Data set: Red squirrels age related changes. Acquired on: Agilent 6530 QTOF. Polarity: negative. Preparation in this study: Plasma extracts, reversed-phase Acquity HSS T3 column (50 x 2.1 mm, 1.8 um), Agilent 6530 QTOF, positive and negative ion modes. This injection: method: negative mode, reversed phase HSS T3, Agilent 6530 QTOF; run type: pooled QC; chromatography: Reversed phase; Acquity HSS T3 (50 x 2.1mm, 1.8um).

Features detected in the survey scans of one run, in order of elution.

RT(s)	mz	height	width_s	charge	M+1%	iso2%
1480	808.516	7.3e3	5	1	48	-
1480	744.551	4.9e3	6	1	42	-
1480	598.499	3.4e3	4	1	48	39
1480	132.868	2.7e3	28	-	-	-
1480	747.755	2.1e3	5	-	-	-
1480	225.061	2.0e3	6	-	-	-
1480	771.543	1.8e3	7	-	-	-
1480	902.588	1.7e3	6	-	-	-
1480	377.272	1.5e3	7	-	-	-
1480	890.456	1.5e3	5	-	-	-
1480	894.449	1.4e3	4	-	-	-
1480	142.929	1.4e3	6	-	-	-
1480	180.970	1.3e3	4	-	-	-
1480	518.292	1.2e3	6	-	-	-
1481	743.538	8.4e3	5	-	-	-
1481	146.926	7.0e3	5	-	-	-
1481	119.036	6.1e3	7	-	-	-
1481	843.574	5.8e3	6	-	-	-
1481	755.543	4.1e3	5	1	59	-
1481	714.512	4.0e3	5	-	-	-
1481	793.551	3.8e3	5	1	65	27
1481	835.547	3.4e3	5	-	-	-
1481	102.935	3.4e3	6	-	-	-
1481	850.567	2.8e3	4	1	54	-
1481	148.930	2.8e3	4	-	-	-
1481	920.566	2.6e3	5	1	58	-
1481	194.924	2.3e3	5	-	-	-
1481	293.179	2.2e3	6	-	-	-
1481	403.167	2.2e3	3	-	-	-
1481	806.560	2.1e3	4	-	-	-
1481	190.928	2.0e3	6	-	-	-
1481	507.271	1.9e3	6	-	-	-
1481	571.294	1.5e3	4	-	-	-
1481	279.233	1.4e3	4	-	-	-
1481	486.279	6.9e3	4	-	-	-
1481	557.459	6.3e3	4	1	41	12
1481	192.929	6.2e3	5	-	-	-
1481	465.305	6.1e3	5	1	34	-
1481	857.525	5.5e3	4	1	57	-
1481	738.515	4.9e3	5	1	61	-
1481	255.233	4.5e3	4	1	17	-
1481	798.598	4.3e3	4	1	63	-
1481	621.306	4.1e3	4	1	34	-
1481	844.563	4.1e3	10	1	54	-
1481	110.976	3.8e3	4	-	-	-
1481	283.264	3.7e3	4	1	21	-
1481	337.205	3.3e3	5	-	-	-
1481	98.939	2.7e3	6	-	-	-
1481	800.563	2.5e3	5	-	-	-
1481	351.251	2.3e3	5	-	-	-
1481	323.219	2.2e3	5	1	24	-
1481	911.568	2.1e3	6	1	74	-
1481	362.237	1.8e3	6	-	-	-
1481	849.579	1.8e3	6	-	-	-
1481	674.514	1.7e3	4	1	46	-
1481	716.539	1.7e3	4	-	-	-
1481	530.273	1.7e3	5	-	-	-
1481	705.391	1.6e3	4	1	64	62
1481	890.579	1.5e3	6	-	-	-
1481	531.272	1.2e3	5	-	-	-
1482	483.274	8.2e3	5	1	29	-
1482	826.562	5.2e3	5	1	52	-
1482	647.446	5.1e3	4	1	42	42
1482	760.530	4.1e3	5	1	65	80
1482	179.055	3.8e3	6	-	-	-
1482	625.447	3.1e3	4	1	50	-
1482	912.460	2.8e3	4	-	-	-
1482	134.865	2.6e3	16	-	-	-
1482	883.546	2.4e3	6	-	-	-
1482	801.561	2.0e3	5	-	-	-
1482	447.253	2.0e3	5	-	-	-
1482	571.287	1.6e3	6	-	-	-
1482	136.895	1.6e3	7	-	-	-
1482	180.899	1.5e3	6	-	-	-
1482	431.193	1.5e3	5	-	-	-
1482	832.525	8.4e3	4	-	-	-
1482	339.200	6.3e3	7	1	25	-
1482	868.564	3.1e3	4	1	64	79
1482	132.937	2.8e3	7	-	-	-
1482	478.297	2.7e3	6	1	28	-
1482	916.620	1.7e3	4	1	80	-
1482	654.567	1.5e3	5	1	56	-
1482	705.544	1.3e3	6	1	65	-
1482	117.928	1.2e3	7	-	-	-
1483	870.447	5.7e3	4	1	46	57
1483	134.893	3.8e3	4	-	-	-
1483	562.297	3.5e3	6	1	41	16
1483	128.950	3.0e3	7	-	-	-
1483	512.282	2.7e3	6	1	53	-
1483	504.254	2.5e3	6	-	-	-
1483	836.570	2.4e3	7	1	59	34
1483	307.194	2.3e3	7	-	-	-
1483	391.289	2.1e3	7	-	-	-
1483	691.533	1.8e3	7	-	-	-
1483	576.280	1.5e3	4	-	-	-
1483	946.577	1.3e3	7	1	61	-
1483	115.920	1.2e3	7	-	-	-
1483	221.947	2.4e3	7	-	-	-
1483	906.598	2.0e3	5	1	68	-
1483	552.265	1.6e3	6	-	-	-
1483	591.463	1.6e3	4	1	58	-
1483	566.251	1.4e3	6	-	-	-
1484	908.569	3.3e3	5	1	62	28
1484	618.522	1.5e3	4	1	58	-
1484	851.622	1.5e3	3	-	-	-
1485	846.553	3.6e3	5	1	51	20
1485	786.563	2.3e3	7	-	-	-
1485	845.568	1.8e3	8	-	-	-
1486	922.580	3.6e3	4	1	58	25
1486	884.563	5.6e3	4	-	-	-
1486	806.549	5.2e3	4	1	58	58
1486	231.931	1.8e3	7	-	-	-
1486	203.972	1.3e3	10	-	-	-
1487	173.930	8.2e3	3	-	-	-
1487	218.954	1.8e3	19	-	-	-
1488	857.583	1.4e3	7	-	-	-
1488	710.514	3.9e3	4	-	-	-
1489	596.526	7.4e3	5	1	38	11
1489	808.533	2.1e3	4	-	-	-
1489	914.524	1.7e3	4	-	-	-
1489	102.944	1.3e3	6	-	-	-
1490	888.547	1.9e3	4	-	-	-
1491	801.613	5.5e3	4	-	-	-
1491	712.529	4.7e3	5	-	-	-
1491	713.542	2.7e3	5	1	34	-
1491	803.584	1.4e3	7	-	-	-
1491	802.599	3.8e3	3	-	-	-
1492	726.536	4.9e3	7	1	25	-
1493	788.581	6.9e3	6	1	50	-
1493	808.578	1.7e3	3	-	-	-
1494	890.525	2.6e3	7	1	60	-
1494	727.543	1.3e3	8	-	-	-
1494	777.566	1.3e3	3	-	-	-
1495	515.289	6.1e3	5	1	29	43
1495	837.647	2.8e3	3	-	-	-
1495	754.541	2.2e3	5	-	-	-
1495	862.553	3.3e3	7	-	-	-
1495	467.285	2.0e3	3	-	-	-
1495	470.286	1.6e3	4	1	49	-
1496	824.581	2.1e3	5	1	66	-
1496	468.289	1.3e3	5	-	-	-
1496	540.312	5.2e3	3	1	41	13
1496	940.550	2.3e3	5	1	64	-
1496	798.550	2.1e3	8	1	43	-
1496	934.536	1.4e3	7	1	59	-
1497	777.606	1.7e3	4	-	-	-
1497	802.571	1.5e3	8	1	59	-
1497	173.958	4.2e3	5	-	-	-
1497	827.622	1.7e3	4	-	-	-
1497	203.972	1.6e3	8	-	-	-
1498	218.953	2.1e3	7	-	-	-
1498	906.586	3.0e3	5	1	56	23
1498	159.947	1.7e3	8	-	-	-
1498	362.945	1.6e3	7	-	-	-
1499	868.565	8.4e3	5	1	54	51
1499	174.954	4.0e3	33	-	-	-
1499	231.932	2.1e3	8	-	-	-
1499	171.946	1.5e3	20	-	-	-
1499	964.539	1.4e3	4	1	67	-
1499	134.864	2.2e3	9	-	-	-
1499	163.898	1.8e3	7	-	-	-
1499	119.908	1.4e3	8	-	-	-
1499	936.551	1.3e3	5	1	68	63
1500	818.558	2.0e3	5	1	55	-
1500	147.926	1.8e3	19	-	-	-
1500	859.534	1.7e3	2	1	49	-
1501	898.578	5.4e3	4	1	48	-
1501	789.612	4.8e3	4	-	-	-
1501	842.592	4.2e3	10	1	59	-
1501	820.563	6.4e3	4	1	47	46
1501	833.584	2.6e3	3	-	-	-
1501	672.579	2.0e3	4	1	51	-
1501	866.591	1.3e3	5	1	74	-
1502	922.579	5.2e3	4	1	57	23
1502	599.488	1.5e3	5	1	51	-
1502	102.934	1.3e3	8	-	-	-
1502	712.529	7.7e3	4	1	45	15
1502	649.461	2.7e3	5	1	45	58
1503	940.535	1.8e3	6	1	66	32
1503	778.542	2.4e3	4	-	-	-
1503	780.552	1.7e3	4	1	63	25
1503	903.597	1.4e3	4	1	78	-
1504	754.545	2.2e3	6	1	46	-
1506	914.472	1.4e3	5	1	57	-
1508	762.544	7.3e3	5	1	50	19
1508	816.557	1.6e3	5	1	68	-
1508	818.577	1.2e3	7	1	65	-
1509	642.567	1.7e3	9	1	52	-
1509	712.529	6.8e3	5	1	46	-
1510	714.543	6.0e3	5	1	50	20
1511	842.462	1.7e3	3	-	-	-
1511	916.539	3.0e3	16	1	62	29
1511	780.556	2.5e3	5	1	53	-
1512	810.528	3.1e3	5	1	42	-
1512	811.529	1.5e3	4	-	-	-
1512	800.619	1.3e3	7	1	46	-
1512	600.513	6.9e3	5	1	45	43
1512	900.584	2.0e3	10	-	-	-
1512	836.574	1.4e3	6	1	64	-
1513	844.575	2.9e3	5	-	-	-
